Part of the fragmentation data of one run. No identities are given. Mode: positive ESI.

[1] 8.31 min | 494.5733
98.9777;0.053
151.0730;0.070
217.0530;0.059
284.8084;0.055
289.1538;0.049
434.2085;0.038
436.2110;0.051
438.3960;0.049
451.3152;0.034
475.3584;0.059
489.7341;0.036
494.5706;1.000

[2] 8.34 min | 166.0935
83.0616;0.035
123.0803;0.037
124.0874;0.611
124.1681;0.031
125.0818;0.077
136.1012;0.031
139.0636;0.038
142.9644;0.030
148.0826;0.049
166.0970;1.000

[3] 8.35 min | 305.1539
126.0926;0.097
262.8331;0.076
280.8406;0.064
285.1056;0.055
305.1560;1.000

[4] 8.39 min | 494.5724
89.0594;0.727
98.9830;0.697
117.0951;1.000
133.0856;0.727
203.8769;0.576
267.1698;0.636
395.1827;0.576
450.3106;0.879
457.8390;0.758
475.4006;0.879

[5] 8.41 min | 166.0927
83.0637;0.048
84.0433;0.046
123.9493;0.033
124.0861;1.000
125.0709;0.044
125.9392;0.039
129.9449;0.041
148.0852;0.100
149.0713;0.041
150.0716;0.063

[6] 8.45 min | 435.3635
98.9845;1.000
134.0202;0.071
162.9668;0.071
195.0029;0.081
214.0071;0.140
233.9970;0.064
247.0080;0.059
267.1658;0.086
268.1844;0.084
352.1929;0.064
376.7609;0.066
433.2299;0.059
433.2978;0.155
435.3651;0.076

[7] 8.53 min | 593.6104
117.0955;0.055
140.0981;0.054
176.1703;0.055
232.0708;0.045
299.0655;0.058
307.2164;0.047
309.3238;0.104
310.3099;1.000
311.3132;0.202
327.3386;0.298
328.3367;0.057
355.0592;0.059
384.7404;0.046
385.3727;0.045

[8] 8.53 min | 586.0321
81.0619;0.331
129.9372;0.152
182.9698;0.247
185.1203;0.169
222.1652;0.286
243.9342;0.152
245.9388;0.152
248.9224;0.214
327.9646;0.197
343.7723;0.152
475.9987;0.230
558.0192;1.000
583.5438;0.163
584.4330;0.590

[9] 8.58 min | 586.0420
122.0724;0.061
233.1712;0.062
243.9433;0.054
290.9283;0.059
431.9113;0.055
455.9813;0.062
475.9910;0.095
494.0032;0.086
558.0205;0.396
559.0140;0.130
575.7208;0.057
584.4289;0.057
584.5383;0.061
586.0471;1.000

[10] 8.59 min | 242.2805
85.1006;0.033
168.0911;0.036
190.8836;0.032
213.8747;0.022
224.2044;0.039
225.1530;0.047
242.2817;1.000

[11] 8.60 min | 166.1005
123.0870;0.031
124.0150;0.036
124.0657;0.020
124.0869;0.574
125.0885;0.047
132.0422;0.026
148.0883;0.123
149.1005;0.030
166.0983;1.000

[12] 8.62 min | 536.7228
117.0879;0.167
143.0802;0.077
184.8897;0.083
257.1155;0.071
281.2944;0.122
282.2275;0.071
282.2831;1.000
283.0613;0.086
283.0917;0.116
309.1007;0.080
310.3118;0.074
311.3009;0.071
331.0824;0.101
507.2291;0.077

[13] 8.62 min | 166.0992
80.0275;0.028
84.0439;0.086
85.0412;0.030
97.0973;0.024
124.0856;0.478
125.0786;0.102
126.1234;0.021
147.0448;0.026
148.0898;0.034
149.0692;0.029
166.0979;1.000

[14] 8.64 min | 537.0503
76.0750;0.163
117.0895;0.247
146.1134;0.191
176.7854;0.169
233.1714;0.337
238.8962;0.180
244.1615;0.197
256.2678;0.253
281.2959;0.281
282.2806;1.000
282.8203;0.202
283.2842;0.242
299.3102;0.292
372.0952;0.169

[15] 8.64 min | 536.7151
101.0966;0.115
117.0905;0.497
135.0445;0.090
155.0986;0.120
175.1310;0.276
186.1257;0.271
199.0835;0.093
235.1643;0.137
282.2809;1.000
283.2830;0.169
291.2213;0.101
299.3088;0.115
371.0930;0.104
533.3604;0.104

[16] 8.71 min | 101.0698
100.0531;0.060
100.0736;0.121
101.0708;1.000
101.1095;0.082
101.1336;0.030

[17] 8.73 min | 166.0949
84.0804;0.024
95.0599;0.024
121.0762;0.016
123.0840;0.031
124.0861;0.507
125.0861;0.132
137.0953;0.019
148.0892;0.033
166.0981;1.000

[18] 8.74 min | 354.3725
142.1240;0.066
153.0154;0.079
163.0965;0.079
186.9271;0.061
218.1267;0.066
227.0214;0.061
237.2136;0.056
273.2770;0.064
279.2257;0.059
284.2935;0.105
326.8435;0.061
338.3122;0.079
338.3388;0.141
354.3750;1.000

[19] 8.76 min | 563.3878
81.0318;0.229
117.0884;0.279
121.0269;0.158
186.1187;0.202
281.2958;0.180
282.2823;0.814
305.1342;0.148
310.3074;1.000
339.3185;0.224
560.3774;0.383
561.2660;0.197
561.3264;0.732
561.4025;0.240
561.4543;0.290

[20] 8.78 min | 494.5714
98.9823;0.027
117.0868;0.032
135.0803;0.030
185.1197;0.032
201.8854;0.023
225.1073;0.028
233.1708;0.024
243.1538;0.030
253.1870;0.035
336.0796;0.026
341.2721;0.028
458.3257;0.026
481.6953;0.028
494.5663;1.000

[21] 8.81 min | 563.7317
117.0893;0.321
214.0100;0.124
244.1691;0.396
281.2891;0.228
282.2778;0.945
299.3066;0.224
310.3087;1.000
327.3348;0.238
394.0229;0.114
447.3018;0.114
545.3752;0.141
554.3614;0.114
561.3234;0.231
561.4041;0.197

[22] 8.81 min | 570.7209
87.0425;0.125
88.0772;0.072
101.0746;0.069
171.0142;0.069
177.1126;0.080
199.9654;0.090
244.1719;0.109
246.9281;0.072
273.6939;0.077
295.1522;0.077
372.3636;0.072
516.5330;0.085
568.8218;0.072
570.7220;1.000

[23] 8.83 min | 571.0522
97.1021;0.122
117.0891;0.401
146.1165;0.131
170.0823;0.140
211.0403;0.144
213.0250;0.131
282.2750;0.171
329.2000;0.176
343.2349;0.131
344.9044;0.171
409.2532;0.149
527.3454;0.203
551.5136;0.149
571.0594;1.000

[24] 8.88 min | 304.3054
91.0536;0.637
105.0649;0.364
137.0912;0.250
150.0965;0.273
162.9033;0.227
194.0678;0.239
212.2360;0.682
213.2400;0.432
235.1066;0.296
246.1191;0.261
304.3020;1.000

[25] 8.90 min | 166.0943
83.0589;0.023
84.0448;0.015
85.0286;0.017
85.0467;0.013
121.0982;0.022
124.0548;0.022
124.0863;0.452
125.0697;0.078
125.1084;0.030
137.1050;0.019
138.0576;0.016
148.0864;0.056
149.0863;0.017
166.0974;1.000

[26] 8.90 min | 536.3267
253.0404;0.233
254.0411;0.104
281.2937;0.270
282.2791;1.000
283.2836;0.266
299.3052;0.175
309.1069;0.503
310.3149;0.158
327.1248;0.102
365.1661;0.285
366.1697;0.197
421.2326;0.199
477.2989;0.359
533.3469;0.104

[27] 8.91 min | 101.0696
87.0291;0.104
101.0700;1.000

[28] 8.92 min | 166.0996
82.0657;0.016
84.0427;0.086
121.0784;0.022
123.1203;0.030
123.8974;0.020
124.0867;0.570
125.0804;0.085
148.0879;0.081
149.0641;0.029
149.0849;0.017
150.0657;0.034
166.0974;1.000

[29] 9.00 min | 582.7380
81.0303;0.663
117.0926;1.000
175.1397;0.321
186.1238;0.348
215.1440;0.265
240.8829;0.315
273.1879;0.354
282.2767;0.282
313.2049;0.215
371.2350;0.287
535.5220;0.448
557.9637;0.221
558.0096;0.895
580.3953;0.282

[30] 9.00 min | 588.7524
166.1653;0.167
186.1231;0.318
215.1446;0.172
226.9169;0.167
263.1425;0.207
310.3109;0.217
327.3456;0.217
455.9695;0.172
488.3490;0.197
557.9858;0.187
558.0225;0.778
559.0231;0.359
586.0455;1.000
587.0438;0.232

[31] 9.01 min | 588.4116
170.9648;0.163
212.9173;0.154
233.1723;0.158
267.1853;0.158
291.2116;0.199
310.3070;0.303
331.2292;0.163
396.9747;0.158
447.2826;0.172
531.2312;0.177
558.0208;0.629
586.0052;0.195
586.0460;1.000
588.4044;0.167

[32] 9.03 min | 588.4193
87.0465;0.171
186.1205;0.166
247.8249;0.181
271.9441;0.202
287.9389;0.171
305.8748;0.192
390.2454;0.171
419.3586;0.176
475.1735;0.192
496.8143;0.161
531.2300;0.238
558.0188;0.741
559.0063;0.254
586.0457;1.000

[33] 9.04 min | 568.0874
115.0731;0.191
117.0909;0.549
118.0940;0.169
175.1307;0.506
204.1513;0.196
233.1782;0.317
281.2919;0.173
282.2805;0.501
283.2818;0.212
299.3013;0.139
310.3129;0.467
327.3369;0.298
565.5638;1.000
566.5673;0.308

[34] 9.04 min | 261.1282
150.1024;0.810
153.0692;1.000
174.1014;0.500
176.0710;0.952
217.1596;0.571
220.1727;0.452
245.2203;0.643

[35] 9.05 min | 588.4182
99.0835;0.278
117.0923;0.429
175.1320;0.351
186.1194;0.195
245.9445;0.215
309.3233;0.219
310.3111;0.254
475.9956;0.249
525.8599;0.210
558.0128;0.922
559.0309;0.298
585.0707;0.210
585.9705;0.254
586.0470;1.000

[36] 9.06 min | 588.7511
115.0782;0.182
167.9975;0.163
186.1167;0.163
252.1844;0.230
267.1760;0.158
310.3076;0.311
325.2267;0.273
476.0012;0.177
546.0620;0.167
558.0125;0.517
585.9738;0.167
586.0422;1.000
586.4789;0.158
587.0486;0.211

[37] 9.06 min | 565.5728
117.0935;0.183
137.1089;0.185
175.1352;0.430
233.1710;0.138
282.2790;1.000
283.2807;0.107
299.3052;0.259
300.3082;0.129
310.3091;0.663
311.3185;0.194
326.7832;0.107
327.3392;0.239
563.3748;0.259
565.5691;0.688

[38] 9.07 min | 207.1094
99.0544;0.056
124.0856;0.212
137.0593;0.056
148.0845;0.259
149.0836;0.053
150.0657;0.043
163.0826;0.058
164.0735;0.041
164.0966;0.053
165.0779;0.041
165.1125;1.000
166.0997;0.381
167.0560;0.043
168.0714;0.049

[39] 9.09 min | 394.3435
90.9723;0.032
148.0102;0.040
177.1067;0.030
184.8894;0.032
226.9523;0.042
227.0041;0.030
227.0898;0.038
287.0110;0.030
303.8590;0.043
344.8522;0.035
359.2913;0.029
392.2765;0.043
392.8201;0.029
394.3478;1.000

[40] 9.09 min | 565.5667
117.0910;0.099
233.1776;0.085
281.2972;0.256
282.2791;0.552
283.2868;0.102
284.2900;0.071
299.3021;0.121
309.3199;0.074
310.3115;0.780
311.3157;0.118
327.3360;0.138
562.3297;0.090
563.3723;0.204
565.5699;1.000

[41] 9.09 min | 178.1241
104.9347;0.099
126.0820;0.080
150.0673;0.049
162.1110;0.077
178.1207;1.000

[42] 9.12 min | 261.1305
135.0863;0.069
148.0762;0.047
151.0761;0.077
161.0978;0.085
201.1136;0.043
203.0581;0.049
208.1066;0.063
218.1050;0.032
220.7852;0.055
231.0312;0.077
245.1490;0.043
259.1838;0.057
261.1305;1.000

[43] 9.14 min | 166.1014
84.0434;0.018
85.0391;0.022
124.0871;0.880
125.0653;0.044
125.0882;0.021
138.0547;0.021
138.1027;0.021
148.0862;0.089
149.0670;0.033
149.1055;0.019
150.0671;0.054
166.0975;1.000

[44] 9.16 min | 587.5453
83.0856;0.078
99.0820;0.124
117.0940;0.312
146.1109;0.154
175.1377;0.213
233.1774;0.099
245.9402;0.128
251.1960;0.083
291.2096;0.067
455.9913;0.078
476.9832;0.069
495.9994;0.085
558.0121;0.112
587.5474;1.000

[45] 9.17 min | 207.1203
119.0599;0.042
124.0874;0.133
125.0744;0.054
135.0657;0.050
148.0874;0.635
149.0895;0.036
150.0692;0.143
165.1125;0.750
166.0960;0.157
189.1174;0.042
190.1044;0.097
207.1231;1.000

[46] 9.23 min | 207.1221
124.0783;0.068
137.1105;0.059
147.8633;0.050
148.0870;0.290
148.1106;0.057
149.0896;0.131
150.0682;0.131
165.1121;0.535
166.0772;0.052
166.0995;0.093
166.1200;0.168
167.0972;0.104
189.0955;0.057
207.1221;1.000

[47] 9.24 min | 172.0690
84.0428;0.067
101.0719;0.081
116.0674;0.052
130.0612;1.000
137.0953;0.061
172.0719;0.173

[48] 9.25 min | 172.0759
130.0606;1.000
131.0626;0.039

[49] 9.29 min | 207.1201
83.0600;0.056
97.0465;0.026
107.0608;0.028
108.0708;0.026
124.0852;0.108
148.0888;0.151
149.0922;0.043
150.0649;0.091
151.0788;0.025
164.1169;0.061
165.1115;0.459
166.0981;0.195
167.0916;0.029
207.1239;1.000

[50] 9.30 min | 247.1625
80.9514;0.043
124.0871;1.000
125.0928;0.082
165.0724;0.040
187.1000;0.038
204.0918;0.062
204.1180;0.036
206.1409;0.101

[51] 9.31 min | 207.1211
77.0074;0.056
83.0641;0.047
103.0393;0.046
123.1161;0.042
124.0884;0.142
125.0695;0.062
125.1045;0.042
126.0813;0.048
135.0688;0.039
148.0896;0.206
150.0672;0.121
165.1130;0.860
166.0986;0.264
207.1219;1.000

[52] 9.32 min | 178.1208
91.0524;0.052
110.0673;0.040
119.0497;0.341
123.1130;0.052
135.0620;0.060
137.0699;0.042
137.1218;0.060
138.0991;0.069
150.0668;0.079
151.0883;0.040
162.0879;0.042
178.1244;1.000

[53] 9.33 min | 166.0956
83.0593;0.029
84.0453;0.062
124.0869;0.716
125.0851;0.060
135.1024;0.015
148.0896;0.024
149.0730;0.024
151.0151;0.029
166.0980;1.000

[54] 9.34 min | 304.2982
91.0519;0.476
109.1000;0.119
113.0623;0.220
138.9057;0.095
143.1078;0.208
150.9415;0.137
165.0726;0.143
170.0245;0.125
173.0783;0.179
190.0220;0.137
276.9084;0.167
302.2632;0.167
304.2964;1.000

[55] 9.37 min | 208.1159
84.0444;0.066
105.0673;0.064
124.0841;0.225
125.0865;0.054
148.0879;0.465
150.0659;0.450
165.1117;1.000
166.1010;0.417
167.1008;0.135
167.9956;0.056
168.0787;0.199
192.1156;0.084
193.1329;0.059
193.9297;0.072

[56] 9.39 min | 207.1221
83.0619;0.121
124.0835;0.182
125.1000;0.054
148.0878;0.175
150.0677;0.138
151.0879;0.047
161.0931;0.056
165.1139;0.566
166.1021;0.187
168.0980;0.040
178.0998;0.035
179.0993;0.054
190.1007;0.143
207.1241;1.000

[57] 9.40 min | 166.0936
83.0622;0.051
84.0439;0.031
122.0711;0.031
123.0891;0.023
123.1017;0.022
124.0866;1.000
125.0759;0.079
126.9210;0.025
148.0862;0.089

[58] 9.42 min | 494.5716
87.0418;0.030
98.9853;0.023
151.0867;0.024
153.0932;0.025
183.9016;0.023
260.1324;0.020
267.1705;0.019
277.1108;0.023
278.7577;0.018
290.9662;0.028
294.1456;0.017
438.1864;0.025
489.6505;0.020
494.5668;1.000

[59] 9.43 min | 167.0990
83.0599;0.043
84.0458;0.043
85.0379;0.095
102.0536;0.027
121.0683;0.023
122.0948;0.032
124.0867;1.000
125.0742;0.197
126.0649;0.040
126.0868;0.063
126.9839;0.049
149.0885;0.062
150.0643;0.045
167.1021;0.272

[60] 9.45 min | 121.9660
83.0653;0.342
84.0637;0.425
121.9653;1.000

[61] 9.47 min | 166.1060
83.0616;0.056
107.0877;0.021
123.0793;0.034
123.0952;0.023
124.0868;1.000
125.0705;0.062
125.0868;0.062
125.1097;0.021
148.0526;0.021
148.0863;0.058
149.0910;0.021
150.0732;0.021

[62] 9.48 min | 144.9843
85.0404;0.115
104.0452;0.251
121.9668;1.000
122.9716;0.036
123.9626;0.052
129.0328;0.049
131.9616;0.282
144.9810;0.279

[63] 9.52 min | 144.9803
85.0383;0.138
86.0395;0.047
103.0460;0.039
104.0457;0.440
121.9667;1.000
122.9695;0.051
131.9592;0.329
144.9801;0.379

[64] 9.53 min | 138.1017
83.0538;0.069
95.0591;0.044
97.0866;0.061
122.0801;0.071
123.0823;0.036
138.1023;1.000

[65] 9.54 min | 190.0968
84.0418;0.103
87.9731;0.092
104.0085;0.226
107.0610;0.192
108.0562;0.209
120.0606;0.099
121.0625;0.089
130.0241;0.171
147.0451;0.223
149.0721;0.092
151.0489;0.103
172.0325;0.103
187.1182;0.099
190.0988;1.000

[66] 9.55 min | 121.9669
83.0607;1.000
106.0644;0.742

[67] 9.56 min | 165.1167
83.0616;0.026
84.0451;0.067
124.0867;1.000
125.0724;0.117
148.0870;0.068
156.1335;0.023
165.1142;0.430

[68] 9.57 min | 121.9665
121.0739;0.112
121.9658;1.000
122.0703;0.846
122.0958;0.687

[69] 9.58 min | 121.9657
81.0736;0.643
107.0606;0.715
121.9672;1.000

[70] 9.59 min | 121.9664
93.0675;0.161
113.9657;0.131
121.9658;1.000

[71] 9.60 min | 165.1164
83.0608;0.072
93.0144;0.020
124.0872;1.000
125.0903;0.029
144.0710;0.020
148.0875;0.054
153.9005;0.026
165.1131;0.630

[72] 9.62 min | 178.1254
91.0559;0.056
109.0730;0.058
111.0130;0.042
112.0562;0.062
119.0510;0.146
135.0919;0.040
135.9277;0.060
136.1107;0.064
150.1115;0.050
151.1329;0.064
178.1228;1.000

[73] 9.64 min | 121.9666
82.0525;0.481
97.0761;0.463
121.9699;1.000

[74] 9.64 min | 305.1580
87.9767;0.116
91.0503;0.075
104.0081;0.075
113.0549;0.069
166.0970;0.091
168.0399;0.078
171.0323;0.066
190.0138;0.063
212.2410;0.329
286.1138;0.063
290.1915;0.088
303.1447;0.279
303.2755;0.075
305.1580;1.000

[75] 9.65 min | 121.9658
107.0615;0.073
121.9659;1.000

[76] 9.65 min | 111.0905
97.0114;0.082
111.0916;1.000

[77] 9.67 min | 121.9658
82.0674;0.388
82.9368;0.172
84.0562;0.164
107.0629;0.246
121.9660;1.000

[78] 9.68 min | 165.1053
83.0597;0.055
84.0411;0.024
124.0872;1.000
125.0703;0.034
125.0921;0.042
137.1027;0.024
148.0868;0.031
149.0870;0.024
149.1288;0.024

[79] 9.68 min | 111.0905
82.0653;0.075
88.0048;0.058
96.0085;0.075
111.0914;1.000

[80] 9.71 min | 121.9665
81.0447;0.042
105.0728;0.049
121.9655;1.000

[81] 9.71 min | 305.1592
91.0536;0.059
92.0593;0.095
107.0855;0.054
200.2345;0.072
212.2282;0.043
213.2540;0.079
303.1101;0.052
303.1373;0.065
303.1993;0.065
303.2311;0.047
305.1565;1.000

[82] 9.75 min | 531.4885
90.9785;0.031
101.0733;0.076
273.9075;0.026
318.7878;0.027
319.0430;0.032
331.1972;0.032
493.0170;0.026
512.3104;0.031
528.3704;0.031
528.4164;0.032
529.0619;0.028
529.3702;0.046
529.4129;0.102
531.4891;1.000

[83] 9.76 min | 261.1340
149.0548;0.057
158.9486;0.052
172.1189;0.064
175.0959;0.050
188.1416;0.064
191.1280;0.052
204.0299;0.093
235.0753;0.041
245.1560;0.109
261.1318;1.000

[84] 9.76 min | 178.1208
83.0636;0.051
95.0872;0.046
119.0498;0.272
120.0803;0.044
125.1061;0.033
136.0767;0.033
176.1243;0.038
178.1237;1.000

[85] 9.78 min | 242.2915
85.1016;1.000
86.1031;0.288
100.1186;0.170
171.0557;0.186
176.0731;0.161

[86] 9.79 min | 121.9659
121.0559;0.121
121.0767;0.066
121.9649;1.000
122.0626;0.081
122.0966;0.366

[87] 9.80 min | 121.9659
121.0736;0.095
121.9666;1.000
122.0723;0.249
122.0984;0.327

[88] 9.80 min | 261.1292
90.9752;0.047
124.0818;0.047
135.0413;0.056
201.1433;0.035
232.1239;0.037
261.1307;1.000

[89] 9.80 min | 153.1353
95.0428;0.697
96.0759;1.000
111.0916;0.848
125.1138;0.727

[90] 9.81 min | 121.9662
107.0588;0.119
121.9662;1.000

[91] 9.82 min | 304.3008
82.0276;0.317
91.0540;0.622
113.0587;0.354
177.0556;0.268
197.0088;0.244
212.2398;1.000
213.2202;0.280
213.2418;0.342
258.0007;0.232
302.3043;0.305

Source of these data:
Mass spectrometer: maXis
Study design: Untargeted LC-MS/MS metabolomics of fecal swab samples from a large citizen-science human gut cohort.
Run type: blank
Study: AmericanGut3K dataset
Tags: Fecal
Repository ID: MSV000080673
